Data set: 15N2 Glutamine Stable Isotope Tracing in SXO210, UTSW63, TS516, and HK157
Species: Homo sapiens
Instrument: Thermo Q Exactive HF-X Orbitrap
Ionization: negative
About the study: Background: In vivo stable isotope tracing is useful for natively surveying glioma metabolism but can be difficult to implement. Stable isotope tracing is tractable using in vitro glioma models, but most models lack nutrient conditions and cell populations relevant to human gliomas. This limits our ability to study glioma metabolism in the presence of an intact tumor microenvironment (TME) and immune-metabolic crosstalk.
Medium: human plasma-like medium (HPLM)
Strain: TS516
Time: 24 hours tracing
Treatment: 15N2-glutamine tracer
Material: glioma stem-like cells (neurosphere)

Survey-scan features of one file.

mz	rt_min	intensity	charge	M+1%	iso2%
242.985	4.41	1.3e5	-	-	-
267.086	4.41	5.0e4	-	-	-
167.010	4.41	4.7e4	-	-	-
304.063	4.41	4.2e4	-	-	-
348.092	4.41	3.8e4	-	-	-
721.899	4.41	3.5e4	-	-	-
135.044	4.43	4.2e5	-	-	-
168.948	4.43	1.5e5	-	-	-
266.089	4.43	1.1e5	-	-	-
327.107	4.43	9.1e4	-	-	-
196.900	4.43	6.8e4	-	-	-
303.063	4.43	5.3e4	-	-	-
342.825	4.43	4.3e4	-	-	-
125.001	4.44	1.9e5	-	-	-
125.024	4.44	8.6e4	-	-	-
385.109	4.44	7.6e4	-	-	-
152.017	4.44	7.1e4	-	-	-
288.071	4.44	3.9e4	-	-	-
169.029	4.46	1.5e5	-	-	-
80.012	4.46	4.2e4	-	-	-
168.985	4.48	1.1e5	-	-	-
117.055	4.48	9.8e4	-	-	-
308.891	4.48	4.1e4	-	-	-
130.051	4.48	4.0e4	-	-	-
166.016	4.48	3.9e4	-	-	-
292.917	4.50	5.2e4	-	-	-
95.986	4.50	3.9e4	-	-	-
149.994	4.52	9.2e4	-	-	-
384.957	4.52	5.7e4	-	-	-
208.095	4.54	1.5e5	-	-	-
229.042	4.54	5.3e4	-	-	-
146.028	4.54	5.1e4	-	-	-
230.913	4.54	4.3e4	-	-	-
482.254	4.54	3.5e4	-	-	-
71.014	4.54	3.5e4	-	-	-
224.069	4.56	5.6e4	-	-	-
125.097	4.56	4.0e4	-	-	-
95.025	4.58	5.9e4	-	-	-
244.072	4.58	3.5e4	-	-	-
85.029	4.60	3.9e5	-	-	-
136.991	4.62	9.4e4	-	-	-
164.978	4.62	6.4e4	-	-	-
176.038	4.62	4.9e4	-	-	-
203.021	4.62	4.3e4	-	-	-
166.054	4.64	7.9e5	-	-	-
198.965	4.64	7.0e4	-	-	-
188.939	4.64	6.7e4	-	-	-
180.926	4.64	3.9e4	-	-	-
180.952	4.66	9.5e4	-	-	-
148.061	4.68	1.6e5	-	-	-
168.949	4.68	1.2e5	-	-	-
158.970	4.68	6.2e4	-	-	-
140.986	4.68	6.0e4	-	-	-
94.964	4.68	5.4e4	-	-	-
143.035	4.68	4.8e4	-	-	-
73.018	4.68	4.5e4	-	-	-
169.031	4.70	1.4e5	-	-	-
93.046	4.70	3.9e4	-	-	-
137.035	4.72	2.3e5	-	-	-
278.059	4.72	9.9e4	-	-	-
302.104	4.72	7.6e4	-	-	-
318.078	4.72	5.0e4	-	-	-
305.079	4.74	1.3e5	-	-	-
260.093	4.74	6.9e4	-	-	-
321.052	4.74	4.8e4	-	-	-
330.901	4.74	3.9e4	-	-	-
270.101	4.76	3.3e5	-	-	-
208.065	4.76	8.1e4	-	-	-
110.024	4.76	5.7e4	-	-	-
220.041	4.76	4.5e4	-	-	-
79.957	4.78	4.7e4	-	-	-
229.054	4.78	4.0e4	-	-	-
384.830	4.80	8.0e4	-	-	-
336.056	4.80	5.7e4	-	-	-
303.027	4.80	3.6e4	-	-	-
243.062	4.81	5.2e5	1	10	10
244.059	4.81	1.1e5	-	-	-
243.135	4.81	9.7e4	-	-	-
309.037	4.81	8.7e4	-	-	-
289.034	4.81	8.1e4	-	-	-
333.081	4.81	6.6e4	-	-	-
355.063	4.81	6.2e4	-	-	-
384.986	4.81	6.1e4	-	-	-
306.058	4.81	6.1e4	-	-	-
141.049	4.81	5.3e4	-	-	-
349.055	4.81	5.1e4	-	-	-
229.114	4.81	4.5e4	-	-	-
335.061	4.81	3.9e4	-	-	-
94.998	4.81	3.5e4	-	-	-
273.060	4.83	1.6e5	-	-	-
169.098	4.83	1.4e5	-	-	-
279.038	4.83	1.1e5	-	-	-
162.960	4.83	7.9e4	-	-	-
371.037	4.83	5.6e4	-	-	-
325.065	4.83	3.8e4	-	-	-
204.913	4.85	2.8e5	-	-	-
244.905	4.85	1.1e5	-	-	-
112.040	4.85	1.0e5	-	-	-
168.985	4.85	9.0e4	-	-	-
101.042	4.85	5.0e4	-	-	-
